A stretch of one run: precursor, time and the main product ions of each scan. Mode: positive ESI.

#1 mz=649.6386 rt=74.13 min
392.4058:1.000
374.4034:0.497
391.3873:0.492
393.4261:0.406
373.4187:0.303
375.4138:0.213
631.5068:0.122
297.2659:0.073
239.2600:0.070
593.3422:0.068
225.2262:0.066
309.3782:0.066
365.4131:0.065
347.4257:0.061

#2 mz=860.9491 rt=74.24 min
184.0733:1.000
860.9545:0.578
185.0771:0.195
97.1012:0.066
186.0779:0.058
111.1169:0.049

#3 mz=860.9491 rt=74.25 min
843.9875:1.000
843.1650:0.298
842.3503:0.097
183.9816:0.073
370.3495:0.069

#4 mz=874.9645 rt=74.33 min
857.1713:1.000
562.8231:0.278
858.1851:0.262
618.9067:0.195
590.8649:0.183
646.9286:0.060

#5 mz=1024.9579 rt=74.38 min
966.8962:1.000
1007.0402:0.625
388.0286:0.457
109.1007:0.401
95.0848:0.353
520.5123:0.345
184.0721:0.342
123.1175:0.334
641.5421:0.296
677.9796:0.293
649.7462:0.289
911.6037:0.289
468.8646:0.275
201.1325:0.274

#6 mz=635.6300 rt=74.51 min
618.6769:1.000
617.5166:0.713
323.3936:0.132
379.4199:0.117
575.5343:0.111
239.2507:0.107
352.3994:0.092
267.1558:0.090
599.5986:0.080
253.2075:0.077
297.2241:0.075
577.5831:0.070
183.2053:0.068
511.6678:0.062

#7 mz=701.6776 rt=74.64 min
391.4357:1.000
373.4218:0.524
401.4681:0.490
683.7458:0.269
289.2603:0.112
233.1967:0.092
219.1558:0.088
307.3116:0.086
275.1961:0.080
363.4025:0.079
261.1936:0.078
247.3081:0.072
345.3704:0.072
684.7529:0.069

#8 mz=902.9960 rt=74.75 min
886.0772:1.000
885.1995:0.971
603.6156:0.653
590.7371:0.317
646.8177:0.210
591.8207:0.118
884.4196:0.116
647.8129:0.061
666.8469:0.049

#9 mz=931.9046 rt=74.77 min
675.7678:1.000
647.7430:0.395
649.7827:0.182
563.6004:0.134
579.6505:0.094
632.7682:0.067
914.9979:0.067
663.8113:0.045
619.6760:0.041

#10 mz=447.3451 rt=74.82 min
289.0845:1.000
141.0410:0.886
307.1642:0.441
85.0528:0.289
99.0315:0.244
148.9291:0.123
429.3958:0.065

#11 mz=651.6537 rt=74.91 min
357.3920:1.000
356.3892:0.990
367.4135:0.572
339.3821:0.324
97.1006:0.288
366.4101:0.271
231.2345:0.195
240.2406:0.184
633.7188:0.183
521.5851:0.179
281.1372:0.176
397.6642:0.169
311.1778:0.160
216.7951:0.152

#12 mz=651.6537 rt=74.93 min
357.4080:1.000
633.5927:0.962
356.4107:0.814
328.3712:0.732
329.3787:0.679
591.2968:0.300
634.7738:0.238
593.4629:0.159
615.5548:0.137
595.6415:0.079
635.6129:0.076
577.5240:0.070
451.7329:0.064
521.5244:0.058

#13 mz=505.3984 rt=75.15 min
487.4912:1.000
488.4843:0.205
445.4631:0.193
447.4224:0.188
497.0139:0.150
469.3368:0.125
461.4846:0.086
443.2921:0.065
463.4293:0.051
446.8081:0.041
221.2092:0.041

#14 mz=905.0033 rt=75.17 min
605.6715:1.000
603.6666:0.529
887.2480:0.247
888.0415:0.246
886.1710:0.233
577.6600:0.219
631.7208:0.175
591.8150:0.112
604.6625:0.085
647.8525:0.057
845.7639:0.042

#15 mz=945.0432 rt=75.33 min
928.0496:1.000
927.0801:0.292
782.7505:0.135
926.1625:0.096
645.8263:0.085
887.0571:0.076
884.8826:0.057
783.7330:0.047
885.9340:0.046
908.9990:0.043
671.7497:0.040

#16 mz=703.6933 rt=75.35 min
183.9885:1.000
685.6077:0.911
364.3139:0.675
365.3170:0.529
391.4216:0.255
340.3160:0.250
686.6155:0.231
339.3435:0.157
643.7130:0.120
393.4601:0.110
337.3778:0.108
401.4386:0.102
307.2958:0.089
253.2180:0.073

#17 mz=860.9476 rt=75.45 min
843.0574:1.000
300.3337:0.797
356.4230:0.717
844.0457:0.317
296.3265:0.134
352.4379:0.106
328.3618:0.066
184.0060:0.061
301.3680:0.042

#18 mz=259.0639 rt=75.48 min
241.2636:1.000
217.1853:0.491
240.1587:0.386
242.2432:0.378
199.1883:0.326
185.1597:0.179
202.1736:0.173
201.1669:0.168
147.1187:0.163
216.1904:0.156
157.0120:0.141
231.2688:0.122
198.1916:0.116
230.0491:0.104

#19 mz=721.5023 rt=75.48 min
184.0733:1.000
310.3467:0.118
356.3888:0.095
185.0771:0.090
338.3781:0.084
340.3930:0.051
272.2943:0.048
300.3261:0.044

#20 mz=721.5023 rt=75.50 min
184.0341:1.000
272.3157:0.897
703.8154:0.514
702.8766:0.402
661.7789:0.277
704.7720:0.254
663.6668:0.184
633.7859:0.165
632.7721:0.147
685.9788:0.141
301.3442:0.135
580.6886:0.117
184.9796:0.105
647.6638:0.092

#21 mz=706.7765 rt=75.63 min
300.3260:1.000
184.0732:0.379
338.3778:0.169

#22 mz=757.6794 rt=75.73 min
389.3438:1.000
698.6385:0.068
391.3870:0.067
739.7420:0.055

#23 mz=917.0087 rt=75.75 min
900.0975:1.000
859.4052:0.599
898.9804:0.595
617.6507:0.294
782.5115:0.244
858.7263:0.202
857.7726:0.199
881.4406:0.193
856.8943:0.173
783.7388:0.147
831.5795:0.107
832.6771:0.103
886.6559:0.101
633.6193:0.085

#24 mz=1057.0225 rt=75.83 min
184.0731:1.000
969.0040:0.234
414.4123:0.233
951.1156:0.227
238.0992:0.226
139.9289:0.224
569.4625:0.220
712.2720:0.211
92.8821:0.207
94.9734:0.204
465.9648:0.199
160.2034:0.185

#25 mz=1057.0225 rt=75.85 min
1040.2314:1.000
1039.1051:0.435
757.9875:0.161
997.0637:0.156
594.8137:0.108
1022.2229:0.098
999.1788:0.084
1021.0655:0.081
673.8002:0.080
996.3442:0.070
783.8502:0.065
998.0621:0.060
983.3472:0.055
1030.1764:0.055

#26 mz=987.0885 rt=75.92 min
987.0955:1.000
970.1120:0.504
687.8302:0.406
969.1166:0.329
603.7577:0.190
929.2938:0.111
685.7861:0.107
927.7988:0.082
713.9737:0.081
926.8265:0.077
782.6550:0.070
702.9423:0.063
577.7477:0.061
951.8618:0.059

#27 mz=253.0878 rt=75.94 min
210.9600:1.000
235.1599:0.909
192.9905:0.542
195.0308:0.333
196.2205:0.238
236.1385:0.191
217.1421:0.123
168.9130:0.104
138.0482:0.097
207.2262:0.074
197.1855:0.062
194.1101:0.057
151.0791:0.056
137.0655:0.056

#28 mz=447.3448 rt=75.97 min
289.1372:1.000
141.0787:0.902
307.2386:0.469
85.0519:0.270
99.0809:0.240
148.9806:0.134
429.4207:0.056

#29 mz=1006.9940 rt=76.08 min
988.9366:1.000
989.7158:0.835
922.9554:0.419
962.8983:0.307
947.8406:0.286
946.8741:0.271
812.9311:0.211
922.2772:0.172
733.7833:0.172
949.1196:0.157
876.8468:0.155
950.0681:0.140
970.7852:0.127
860.4292:0.125

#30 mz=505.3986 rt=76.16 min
487.4379:1.000
488.4293:0.264
447.3814:0.207
445.3942:0.191
496.9299:0.124
446.3768:0.060
443.5091:0.057
469.4711:0.050
431.4973:0.044
459.4865:0.042

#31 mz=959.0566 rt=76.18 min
959.0608:1.000
646.7221:0.578
941.0499:0.219
647.7255:0.127
352.3934:0.097
942.0549:0.091
632.7054:0.056
650.7174:0.050

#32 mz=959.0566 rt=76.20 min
942.1018:1.000
941.1014:0.830
646.8144:0.309
647.8966:0.220
901.1402:0.178
659.6502:0.153
898.9813:0.076
899.8442:0.064
576.5690:0.061
874.0078:0.061
924.1329:0.055
631.6348:0.052
898.2928:0.040

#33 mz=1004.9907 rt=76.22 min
988.0340:1.000
987.0229:0.791
923.1475:0.412
920.8992:0.407
944.9160:0.399
946.9702:0.391
969.3168:0.333
975.0580:0.258
961.7362:0.229
907.1451:0.221
926.0070:0.208
969.9922:0.196
937.0474:0.195
703.4111:0.195

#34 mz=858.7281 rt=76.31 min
184.0101:1.000
840.8162:0.239
622.8928:0.101
841.9596:0.092
801.0294:0.091
799.8170:0.088
798.8691:0.058
601.6972:0.057
504.4227:0.056
574.8897:0.056
717.7642:0.045
773.7765:0.040
573.8285:0.040

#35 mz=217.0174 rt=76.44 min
157.0211:1.000
199.1768:0.320
173.0882:0.197
155.1432:0.182
157.8213:0.099
59.0542:0.089
175.1908:0.076
198.2511:0.073
175.9669:0.068
180.2329:0.048

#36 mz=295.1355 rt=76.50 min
277.2109:1.000
237.0638:0.266
235.1263:0.153
278.2066:0.131
179.0759:0.115
249.2846:0.100
253.1971:0.084
259.2153:0.080
276.2537:0.079
207.1581:0.077
123.1173:0.065
137.1135:0.063
176.9040:0.053
252.1743:0.052

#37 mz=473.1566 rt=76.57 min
417.2190:1.000
195.0361:0.944
237.0830:0.690
361.1569:0.324
103.0750:0.120
399.1998:0.072
116.9670:0.052
100.1118:0.044
325.1594:0.043

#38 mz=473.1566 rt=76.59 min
237.0323:1.000
417.2502:0.618
455.3737:0.194
194.9782:0.099
454.3706:0.088
456.3261:0.060
413.1502:0.049
415.1931:0.046

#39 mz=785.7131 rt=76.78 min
184.0732:1.000
785.7158:0.344
417.3703:0.321
146.9818:0.136
185.0770:0.102
369.3527:0.081
602.5133:0.063
580.5269:0.053
161.1330:0.048
147.1170:0.046

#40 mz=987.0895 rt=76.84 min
687.8198:1.000
970.1574:0.791
969.0439:0.735
603.6483:0.424
927.8843:0.237
929.3782:0.192
926.8750:0.190
951.4301:0.155
978.5595:0.138
867.6617:0.132
769.7191:0.128
883.9135:0.117
685.6890:0.111
902.2579:0.109

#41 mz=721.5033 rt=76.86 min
184.0731:1.000
521.5844:0.150
185.0773:0.150
291.2325:0.081
133.0857:0.079
520.5716:0.053
247.2058:0.049
109.1001:0.044
193.1180:0.041
516.3345:0.041
311.3447:0.041

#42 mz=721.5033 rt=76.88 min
705.5904:1.000
704.7174:0.779
364.2638:0.454
359.1767:0.310
663.4567:0.299
662.4845:0.276
679.7501:0.267
703.7698:0.259
637.3160:0.245
521.6674:0.235
664.6199:0.204
184.0258:0.180
549.7393:0.148
483.5793:0.147

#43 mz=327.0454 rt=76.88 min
266.9854:1.000
267.0081:0.414
224.9789:0.411
266.0054:0.277
223.9948:0.237
98.9839:0.222
249.9741:0.154
174.9920:0.077
267.9930:0.068
183.0225:0.068
233.0364:0.049
197.0783:0.048

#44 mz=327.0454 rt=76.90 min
267.0667:1.000
309.2542:0.691
250.9747:0.523
308.3805:0.359
197.0879:0.234
285.1610:0.200
310.3052:0.195
269.1781:0.135
253.1985:0.116
266.2258:0.115
281.3048:0.112
183.0026:0.096
255.1866:0.094
177.1457:0.093

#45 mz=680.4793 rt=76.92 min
662.6091:1.000
624.5494:0.418
622.6520:0.372
663.5745:0.327
620.3837:0.324
595.4644:0.177
623.7193:0.122
621.7699:0.121
644.4630:0.106
661.9060:0.103
617.7242:0.081
605.6535:0.079
603.6567:0.079
606.5074:0.077

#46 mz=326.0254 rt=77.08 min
266.1075:1.000
307.1821:0.859
308.2898:0.847
267.1537:0.509
309.2852:0.384
265.2121:0.308
181.0297:0.165
193.1517:0.127
268.1704:0.114
173.1128:0.107
298.3722:0.105
269.2656:0.102
263.1569:0.100
283.1301:0.099

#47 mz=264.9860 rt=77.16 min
222.9767:1.000
264.9868:0.746
223.9783:0.368
221.9928:0.112
224.9792:0.062
207.0033:0.048
241.9876:0.043

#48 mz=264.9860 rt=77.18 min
247.2176:1.000
205.1950:0.191
246.2937:0.178
207.1105:0.164
219.2292:0.141
229.1708:0.141
181.1940:0.112
191.1605:0.111
163.1200:0.109
248.1689:0.091
203.1631:0.078
223.1362:0.078
208.2434:0.071
209.2211:0.062

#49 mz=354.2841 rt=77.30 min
103.0048:1.000
175.0583:0.461
337.2642:0.261
336.3188:0.228
294.2365:0.099

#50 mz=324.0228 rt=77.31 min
264.9870:1.000
264.0032:0.440
222.9767:0.203
179.0269:0.065
239.0005:0.050

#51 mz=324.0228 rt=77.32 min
306.2971:1.000
305.3639:0.938
264.1948:0.514
265.1843:0.285
307.2883:0.270
263.2867:0.225
266.1783:0.219
239.1314:0.206
179.0558:0.199
282.2636:0.188
281.1853:0.165
235.2188:0.140
295.3595:0.109
209.1195:0.102

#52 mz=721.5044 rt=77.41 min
703.7824:1.000
184.0569:0.952
661.4460:0.850
702.8086:0.459
597.6640:0.384
704.6490:0.269
663.4180:0.254
580.6061:0.241
675.6498:0.177
550.7814:0.172
636.7071:0.153
662.4810:0.134
664.3393:0.132
685.7139:0.127

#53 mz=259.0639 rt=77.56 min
241.1853:1.000
217.0914:0.885
199.1371:0.412
242.1683:0.402
240.2711:0.331
157.0059:0.241
216.1167:0.233
198.2145:0.137
175.1458:0.126
197.2289:0.123
201.2542:0.103
148.1630:0.092
189.1752:0.091
213.2026:0.089

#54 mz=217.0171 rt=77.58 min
157.0501:1.000
199.0940:0.344
155.0187:0.341
59.0147:0.329
173.0385:0.313
157.8982:0.182
198.1327:0.132
111.0359:0.108
175.0336:0.108
114.0952:0.086
114.9574:0.077
176.0139:0.057
129.0367:0.050
146.8371:0.041

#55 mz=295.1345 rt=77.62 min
277.1852:1.000
237.1844:0.334
179.0482:0.247
235.2042:0.235
278.2849:0.182
276.1447:0.124
123.1385:0.123
259.3090:0.092
137.0638:0.081
234.2191:0.072
207.1469:0.066
150.9668:0.052
233.2453:0.052
181.1222:0.051

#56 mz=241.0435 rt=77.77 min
139.9973:1.000
181.9791:0.578
181.0239:0.567
182.9918:0.543
163.9973:0.406
139.9685:0.245
163.9684:0.191
158.0080:0.121
180.9948:0.118
140.9813:0.105
177.0085:0.095
182.0082:0.085
199.0346:0.084
181.1702:0.078

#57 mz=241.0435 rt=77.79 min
180.9609:1.000
181.9221:0.385
223.1194:0.263
198.9736:0.086
222.1242:0.069
183.0202:0.053
179.9925:0.046

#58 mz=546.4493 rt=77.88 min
529.4789:1.000
528.5561:0.351
486.3069:0.182
488.3554:0.169
487.3001:0.144
527.7115:0.129
461.3889:0.119
511.4274:0.061
473.4522:0.054
483.4213:0.053
489.0959:0.047
470.5395:0.044

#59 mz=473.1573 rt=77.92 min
417.2192:1.000
195.0361:0.716
237.0829:0.645
361.1570:0.235
104.9923:0.146
103.0750:0.109
116.9681:0.062
399.1960:0.060
209.0781:0.047
296.9413:0.046

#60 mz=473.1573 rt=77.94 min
237.0332:1.000
417.2240:0.691
455.3839:0.195
454.3848:0.088
194.9960:0.087
415.1925:0.087
413.3014:0.082
456.4355:0.064
437.4588:0.054
388.1356:0.040

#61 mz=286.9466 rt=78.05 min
104.9500:1.000
269.2023:0.406
268.2690:0.238
228.9616:0.213
227.0456:0.171
244.1595:0.111
245.1130:0.109
205.0143:0.096
177.1340:0.091
226.1845:0.089
211.0565:0.051
137.1517:0.044
204.1402:0.042
223.1249:0.041

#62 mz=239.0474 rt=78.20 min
196.0396:1.000
179.0271:0.843
138.0005:0.530
195.0362:0.467
116.9680:0.385
180.9950:0.365
197.0403:0.332
162.0005:0.274
117.9712:0.160
182.1539:0.060
180.0110:0.053
156.0110:0.051

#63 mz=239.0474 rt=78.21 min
196.0480:1.000
179.0110:0.968
195.0229:0.437
197.0202:0.246
221.1827:0.189
182.1245:0.057
178.1966:0.052
222.1509:0.045
192.9993:0.041

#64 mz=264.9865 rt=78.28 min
247.1737:1.000
246.2370:0.270
207.0606:0.203
205.1482:0.157
223.1646:0.148
181.0115:0.136
219.1982:0.117
204.1113:0.115
229.1776:0.110
191.1764:0.108
222.1331:0.107
248.0920:0.105
151.0556:0.099
237.1768:0.090

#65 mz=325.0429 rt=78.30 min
266.9895:1.000
266.0061:0.406
224.9790:0.321
223.9784:0.079

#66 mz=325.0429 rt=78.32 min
308.2875:1.000
266.1637:0.925
307.2632:0.763
267.1490:0.370
309.3621:0.256
251.1982:0.152
283.2878:0.149
284.3075:0.143
290.3257:0.111
137.0610:0.108
237.2742:0.101
181.1198:0.099
282.2295:0.090
239.2863:0.084

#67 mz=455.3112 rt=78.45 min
437.4199:1.000
395.2278:0.631
438.4629:0.336
373.1267:0.320
397.3200:0.316
419.3986:0.198
329.3181:0.183
315.2946:0.183
325.2882:0.165
371.1848:0.128
413.3536:0.120
370.1768:0.104
211.1284:0.102
367.3436:0.091

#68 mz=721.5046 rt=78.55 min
183.9800:1.000
703.7170:0.947
661.6633:0.648
703.0717:0.430
660.8497:0.382
663.5269:0.333
597.6421:0.256
684.9808:0.204
685.7554:0.199
639.3994:0.198
712.2947:0.198
580.7303:0.187
636.3561:0.176
704.7119:0.166

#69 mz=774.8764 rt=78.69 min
774.8785:1.000
184.0734:0.018

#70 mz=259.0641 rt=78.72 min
241.1655:1.000
217.0988:0.748
157.0429:0.402
240.2702:0.279
215.1989:0.223
223.2636:0.218
242.2581:0.198
175.1727:0.148
199.0960:0.107
200.2340:0.105
177.1287:0.094
231.1960:0.093
90.0636:0.079
198.1269:0.078

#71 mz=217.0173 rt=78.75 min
157.0470:1.000
199.1764:0.563
173.1255:0.404
59.0245:0.270
155.0878:0.224
157.9922:0.156
198.2461:0.126
156.1999:0.074
147.1652:0.064
158.9729:0.061
114.0936:0.060
115.0456:0.058
174.0417:0.050
172.0073:0.047

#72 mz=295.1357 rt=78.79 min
277.2046:1.000
237.0483:0.328
235.1391:0.320
179.1191:0.185
259.2233:0.161
278.1989:0.127
221.1582:0.120
249.2480:0.106
253.1924:0.104
149.1445:0.103
267.3242:0.077
123.0864:0.071
137.0121:0.070
251.1226:0.063

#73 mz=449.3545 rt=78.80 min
449.3589:1.000
179.0270:0.267
391.2310:0.078
138.0001:0.070
149.0237:0.059
150.0265:0.057
266.9871:0.053
184.9863:0.042
431.3977:0.034
433.3947:0.032
104.9919:0.031
413.2932:0.027
365.8543:0.026
96.1199:0.023

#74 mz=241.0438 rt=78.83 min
139.9973:1.000
181.0238:0.673
181.9790:0.620
182.9917:0.536
163.9973:0.405
139.9684:0.194
163.9684:0.149
180.9948:0.141
177.0085:0.104
140.9812:0.097
158.0078:0.094
182.0083:0.087
199.0344:0.085
181.1701:0.076

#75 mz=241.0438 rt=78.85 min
180.9935:1.000
181.9002:0.360
223.1339:0.286
222.1212:0.137
199.0747:0.097
205.2012:0.080
180.0554:0.065
183.1434:0.043

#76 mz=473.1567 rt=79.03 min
417.2184:1.000
195.0359:0.738
237.0828:0.568
361.1574:0.258
103.0753:0.131
104.9920:0.127
414.8913:0.050
116.9673:0.046

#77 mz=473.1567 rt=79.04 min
237.0993:1.000
417.3223:0.711
455.4211:0.276
413.2687:0.133
456.4476:0.116
415.2781:0.109
454.4539:0.096
195.0640:0.086
412.4370:0.056
391.2034:0.051

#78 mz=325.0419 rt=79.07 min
307.2388:1.000
265.0138:0.719
306.2636:0.429
267.1308:0.320
289.2039:0.280
180.9728:0.182
308.0881:0.181
266.1103:0.156
283.2206:0.151
193.0327:0.131
237.2003:0.097
123.0792:0.094
264.1329:0.090
279.2071:0.085

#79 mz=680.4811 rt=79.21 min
662.6880:1.000
661.8246:0.576
663.6214:0.485
624.5450:0.415
595.4022:0.393
620.5607:0.312
623.2753:0.285
622.3038:0.257
621.2938:0.182
596.4279:0.139
644.7488:0.129
323.2939:0.115
568.5371:0.093
619.6826:0.091

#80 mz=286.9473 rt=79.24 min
104.9167:1.000
269.2091:0.438
268.1985:0.293
227.1022:0.218
245.1508:0.171
229.0101:0.140
226.1233:0.136
205.0041:0.098
251.2947:0.092
244.1378:0.076
259.1527:0.069
169.1218:0.063
270.1248:0.057
155.0983:0.051

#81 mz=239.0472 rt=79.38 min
196.0396:1.000
179.0270:0.714
195.0361:0.484
138.0004:0.459
116.9679:0.398
197.0402:0.331
180.9950:0.308
162.0005:0.222
117.9713:0.169
182.1542:0.062
180.0113:0.045
156.0110:0.043

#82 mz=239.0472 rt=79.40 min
195.9868:1.000
178.9558:0.813
194.9967:0.517
196.9770:0.234
221.1635:0.210
182.0853:0.048
220.2061:0.042

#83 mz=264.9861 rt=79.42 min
247.2236:1.000
205.0665:0.244
246.1723:0.241
181.1635:0.145
219.0927:0.130
204.0826:0.102
223.1317:0.089
209.2149:0.082
221.0981:0.081
237.2281:0.081
109.0973:0.067
207.1624:0.066
222.1501:0.065
122.9807:0.063

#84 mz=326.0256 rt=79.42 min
266.9866:1.000
224.9791:0.637
223.9947:0.233
267.0109:0.226
98.9840:0.204
266.0058:0.196
249.9746:0.142
233.0365:0.099
267.9937:0.074
183.0226:0.065
141.9957:0.055
153.0701:0.055
251.0467:0.052
197.0787:0.041

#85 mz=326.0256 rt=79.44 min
267.1043:1.000
251.0006:0.442
309.2101:0.396
308.3523:0.172
266.3155:0.170
285.1867:0.111
197.1449:0.110
245.0449:0.109
269.1027:0.108
310.0816:0.100
249.2678:0.078
175.0829:0.075
268.2992:0.074
253.2195:0.073

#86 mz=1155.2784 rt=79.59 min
1137.0668:1.000
1138.1283:0.697
1094.6941:0.553
1110.0283:0.456
1073.5139:0.394
1070.5405:0.357
1111.4200:0.266
1076.9972:0.264
968.5354:0.260
927.1478:0.247
1119.2062:0.221
1020.1532:0.206
838.6764:0.204
505.1629:0.204

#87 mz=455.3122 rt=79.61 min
437.4163:1.000
395.2990:0.491
373.0714:0.284
397.1433:0.259
438.3236:0.243
315.1933:0.169
329.2556:0.168
436.4572:0.165
419.4105:0.154
359.0210:0.140
367.2946:0.135
371.1346:0.111
370.1927:0.104
267.0557:0.100

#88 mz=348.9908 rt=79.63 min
331.2628:1.000
289.1134:0.348
291.1744:0.284
332.2779:0.118
179.0759:0.093
267.0739:0.092
306.2889:0.091
290.1128:0.087
340.1618:0.083
261.2177:0.078
163.1092:0.069
313.0887:0.065
207.2048:0.063
305.2850:0.063

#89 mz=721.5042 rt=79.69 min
184.0149:1.000
703.7997:0.815
661.4540:0.612
703.0102:0.585
663.5236:0.412
704.6673:0.327
636.3748:0.215
597.6792:0.184
580.7360:0.161
637.3246:0.147
397.4612:0.135
685.7137:0.121
686.6780:0.119
492.5262:0.115

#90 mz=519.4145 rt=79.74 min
501.4860:1.000
459.2936:0.393
461.3000:0.348
502.4271:0.243
437.1151:0.149
445.3399:0.108
483.4377:0.102
431.4766:0.091
434.0863:0.083
435.0682:0.081
478.4942:0.075
457.4553:0.075
476.6725:0.071
500.4669:0.054

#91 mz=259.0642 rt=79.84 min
241.1958:1.000
217.0606:0.764
156.9334:0.305
198.2027:0.270
240.2159:0.253
199.1251:0.236
216.0194:0.127
242.2167:0.126
177.0231:0.103
215.0473:0.100
114.9713:0.076
161.1228:0.075
203.1881:0.074
213.1419:0.074

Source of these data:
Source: Homo sapiens
Acquired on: LTQ Orbitrap Velos
Sample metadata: treatment: MERS-CoV delta4b mutant infection; time: 0 hours; method: lipidomics, positive mode; material: Calu-3 2B4 cells
Project: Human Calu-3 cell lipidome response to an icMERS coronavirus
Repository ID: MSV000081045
